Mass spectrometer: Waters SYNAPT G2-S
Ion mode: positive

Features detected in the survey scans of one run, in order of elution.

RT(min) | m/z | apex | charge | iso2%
15.86 | 782.7192 | 4.0e3 | 1 | -
15.86 | 834.7522 | 3.6e3 | 1 | -
15.86 | 223.0636 | 2.2e3 | - | -
15.86 | 563.4999 | 1.6e3 | 1 | -
15.86 | 297.0456 | 1.4e3 | - | -
15.86 | 191.0010 | 1.1e3 | - | -
15.86 | 792.7042 | 1.1e3 | - | -
15.86 | 445.1187 | 9.2e2 | - | -
15.86 | 282.9940 | 8.7e2 | - | -
15.86 | 599.5000 | 8.5e2 | - | -
15.86 | 269.9768 | 7.2e2 | - | -
15.86 | 285.1400 | 6.3e2 | - | -
15.86 | 226.1448 | 6.2e2 | - | -
15.86 | 813.6967 | 5.7e2 | - | -
15.86 | 359.0648 | 5.1e2 | - | -
15.92 | 822.7500 | 7.6e3 | 1 | -
15.92 | 810.7496 | 6.5e3 | 1 | -
15.92 | 207.0324 | 6.1e3 | 1 | 12
15.92 | 282.0515 | 5.9e3 | - | -
15.92 | 848.7674 | 5.7e3 | 1 | -
15.92 | 221.0844 | 3.6e3 | 1 | -
15.92 | 523.4709 | 3.5e3 | 1 | -
15.92 | 549.4856 | 3.2e3 | 1 | -
15.92 | 504.1067 | 2.5e3 | - | -
15.92 | 505.1054 | 2.1e3 | 1 | -
15.92 | 575.4997 | 1.9e3 | - | -
15.92 | 209.1656 | 1.5e3 | - | -
15.92 | 601.5166 | 1.5e3 | - | -
15.92 | 801.6909 | 1.5e3 | 1 | -
15.92 | 509.4544 | 1.3e3 | - | -
15.92 | 827.7098 | 1.0e3 | 1 | -
15.92 | 550.4863 | 9.5e2 | - | -
15.92 | 521.4572 | 8.9e2 | - | -
15.92 | 344.0153 | 8.6e2 | - | -
15.92 | 357.0124 | 8.1e2 | - | -
15.92 | 809.7235 | 7.8e2 | - | -
15.92 | 248.0586 | 7.2e2 | - | -
15.92 | 825.6915 | 7.0e2 | - | -
15.92 | 223.0272 | 6.8e2 | - | -
15.92 | 224.0654 | 6.3e2 | - | -
15.92 | 608.3852 | 5.9e2 | - | -
15.92 | 209.9148 | 4.5e2 | - | -
16.00 | 796.7361 | 6.2e3 | 1 | 18
16.00 | 551.5016 | 5.8e3 | 1 | 11
16.00 | 836.7684 | 4.2e3 | 1 | -
16.00 | 577.5172 | 3.7e3 | 1 | -
16.00 | 537.4852 | 3.3e3 | 1 | -
16.00 | 565.5172 | 2.3e3 | 1 | -
16.00 | 400.9843 | 2.1e3 | - | -
16.00 | 371.1005 | 1.7e3 | - | -
16.00 | 603.5259 | 1.4e3 | - | -
16.00 | 815.7075 | 9.8e2 | 1 | -
16.00 | 369.3516 | 9.7e2 | - | -
16.00 | 841.7260 | 8.6e2 | - | -
16.00 | 457.2706 | 5.0e2 | - | -
16.06 | 824.7656 | 7.3e3 | 1 | 14
16.06 | 838.7827 | 4.6e3 | 1 | 11
16.06 | 209.1732 | 2.1e3 | - | -
16.06 | 829.7236 | 1.0e3 | 1 | -
16.06 | 445.0818 | 9.8e2 | - | -
16.06 | 512.4138 | 8.1e2 | - | -
16.06 | 308.0255 | 8.1e2 | - | -
16.06 | 179.0354 | 7.0e2 | - | -
16.06 | 591.5300 | 5.5e2 | - | -
16.06 | 413.2669 | 4.3e2 | - | -
16.14 | 603.5334 | 2.1e3 | 1 | -
16.14 | 579.5328 | 1.7e3 | - | -
16.14 | 843.7319 | 8.4e2 | 1 | -
16.14 | 429.2394 | 6.8e2 | - | -
16.14 | 120.9829 | 5.7e2 | - | -
16.14 | 402.9817 | 5.6e2 | - | -
16.14 | 290.0145 | 5.4e2 | - | -
16.14 | 210.9917 | 5.3e2 | - | -
16.14 | 540.4455 | 4.5e2 | - | -
16.20 | 668.6160 | 1.8e3 | 1 | -
16.20 | 723.5144 | 9.5e2 | - | -
16.20 | 835.5881 | 8.9e2 | - | -
16.20 | 786.5923 | 8.4e2 | - | -
16.20 | 284.0487 | 7.4e2 | - | -
16.20 | 563.0728 | 7.3e2 | - | -
16.20 | 848.6871 | 6.4e2 | - | -
16.20 | 313.2730 | 5.8e2 | - | -
16.28 | 752.2374 | 1.7e3 | - | -
16.28 | 486.5077 | 9.2e2 | - | -
16.34 | 815.6625 | 9.6e2 | - | -
16.34 | 830.6781 | 7.0e2 | - | -
16.34 | 737.6443 | 5.2e2 | - | -
16.39 | 759.5738 | 7.8e2 | - | -
16.39 | 578.1249 | 4.5e2 | - | -
16.48 | 696.6490 | 1.2e3 | 1 | -
16.48 | 796.7395 | 1.1e3 | - | -
16.48 | 838.2233 | 7.4e2 | - | -
16.48 | 719.5234 | 6.1e2 | - | -
16.48 | 355.2176 | 5.9e2 | - | -
16.48 | 816.6308 | 5.2e2 | - | -
16.48 | 765.6683 | 5.1e2 | - | -
16.53 | 644.4903 | 1.0e3 | - | -
16.53 | 841.6507 | 8.7e2 | - | -
16.53 | 226.1441 | 7.9e2 | - | -
16.53 | 281.1853 | 7.5e2 | - | -
16.53 | 789.6189 | 6.7e2 | - | -
16.53 | 437.3115 | 6.1e2 | - | -
16.53 | 236.1656 | 4.8e2 | - | -
16.61 | 836.2362 | 7.0e3 | - | -
16.61 | 613.1808 | 4.8e3 | - | -
16.61 | 227.2006 | 9.2e2 | - | -
16.61 | 745.5463 | 8.0e2 | - | -
16.61 | 607.3855 | 7.6e2 | - | -
16.61 | 401.2373 | 7.5e2 | - | -
16.61 | 175.1329 | 6.7e2 | - | -
16.61 | 786.6111 | 6.6e2 | - | -
16.61 | 261.1980 | 5.9e2 | - | -
16.61 | 703.5018 | 5.7e2 | - | -
16.61 | 255.2330 | 4.0e2 | - | -
16.67 | 843.6892 | 2.1e3 | - | -
16.67 | 522.5959 | 1.7e3 | 1 | -
16.67 | 552.6333 | 1.1e3 | - | -
16.67 | 846.6869 | 9.9e2 | - | -
16.67 | 313.3217 | 5.2e2 | - | -
16.67 | 790.5905 | 4.3e2 | - | -
16.67 | 314.2830 | 3.8e2 | - | -
16.67 | 226.2175 | 3.7e2 | - | -
16.75 | 519.1369 | 1.1e3 | - | -
16.75 | 710.2031 | 1.1e3 | 1 | -
16.75 | 603.5328 | 8.6e2 | - | -
16.75 | 814.6361 | 8.5e2 | - | -
16.75 | 262.1803 | 7.0e2 | - | -
16.75 | 813.6086 | 6.9e2 | - | -
16.75 | 608.3818 | 6.7e2 | - | -
16.75 | 828.6523 | 6.7e2 | - | -
16.75 | 475.0020 | 6.2e2 | - | -
16.75 | 195.1127 | 5.9e2 | - | -
16.75 | 793.7083 | 5.5e2 | - | -
16.75 | 837.5972 | 5.1e2 | - | -
16.75 | 235.1823 | 5.0e2 | - | -
16.81 | 664.4546 | 2.6e3 | - | -
16.81 | 327.1992 | 1.5e3 | - | -
16.81 | 297.2172 | 1.1e3 | - | -
16.81 | 787.5981 | 1.0e3 | - | -
16.81 | 803.6558 | 9.9e2 | - | -
16.81 | 787.5847 | 8.4e2 | - | -
16.81 | 794.7193 | 7.5e2 | - | -
16.81 | 343.3004 | 6.5e2 | - | -
16.81 | 207.1491 | 6.0e2 | - | -
16.81 | 439.1998 | 5.8e2 | - | -
16.81 | 717.5134 | 5.6e2 | - | -
16.81 | 441.3207 | 5.0e2 | - | -
16.81 | 774.5973 | 4.5e2 | - | -
16.81 | 250.1805 | 4.4e2 | - | -
16.81 | 607.5612 | 3.7e2 | - | -
16.81 | 776.5700 | 3.6e2 | - | -
16.87 | 149.0238 | 1.5e3 | - | -
16.87 | 348.3220 | 1.2e3 | - | -
16.87 | 465.3441 | 7.0e2 | - | -
16.87 | 765.5397 | 6.8e2 | - | -
16.87 | 578.6562 | 5.2e2 | - | -
16.87 | 270.3160 | 4.4e2 | - | -
16.95 | 817.6540 | 1.6e3 | - | -
16.95 | 764.2145 | 1.2e3 | 3 | -
16.95 | 186.1853 | 8.3e2 | - | -
16.95 | 658.5109 | 5.3e2 | - | -
16.95 | 220.1698 | 4.4e2 | - | -
17.01 | 138.0918 | 9.1e2 | - | -
17.01 | 665.4562 | 9.0e2 | - | -
17.01 | 234.1854 | 7.9e2 | - | -
17.01 | 307.2047 | 7.7e2 | - | -
17.01 | 540.4403 | 4.5e2 | - | -
17.09 | 763.2224 | 2.5e3 | - | -
17.09 | 251.0465 | 7.8e2 | - | -
17.09 | 773.5828 | 6.6e2 | - | -
17.09 | 780.7034 | 5.3e2 | - | -
17.09 | 105.0340 | 4.8e2 | - | -
17.09 | 170.1173 | 4.3e2 | - | -
17.15 | 614.1792 | 2.1e3 | - | -
17.15 | 750.5207 | 1.1e3 | - | -
17.15 | 228.1014 | 8.5e2 | - | -
17.15 | 180.1024 | 7.0e2 | - | -
17.15 | 506.1074 | 6.7e2 | - | -
17.15 | 789.6144 | 5.8e2 | - | -
17.23 | 801.6319 | 1.0e3 | - | -
17.23 | 824.7619 | 9.8e2 | - | -
17.23 | 280.1907 | 8.7e2 | - | -
17.23 | 549.4907 | 6.5e2 | - | -
17.23 | 221.1392 | 6.2e2 | - | -
17.23 | 672.5241 | 6.1e2 | - | -
17.23 | 688.5193 | 6.0e2 | - | -
17.23 | 284.2947 | 6.0e2 | - | -
17.23 | 842.6577 | 5.7e2 | - | -
17.23 | 428.3713 | 5.7e2 | - | -
17.23 | 365.2761 | 5.5e2 | - | -
17.23 | 761.5726 | 5.4e2 | - | -
17.23 | 773.5710 | 4.9e2 | - | -
17.23 | 235.1763 | 4.9e2 | - | -
17.23 | 324.2309 | 4.5e2 | - | -
17.23 | 784.4851 | 4.3e2 | - | -
17.23 | 147.0657 | 4.3e2 | - | -
17.23 | 445.2628 | 4.1e2 | - | -
17.29 | 388.3922 | 9.8e2 | - | -
17.29 | 322.2141 | 9.0e2 | - | -
17.29 | 792.6704 | 7.8e2 | - | -
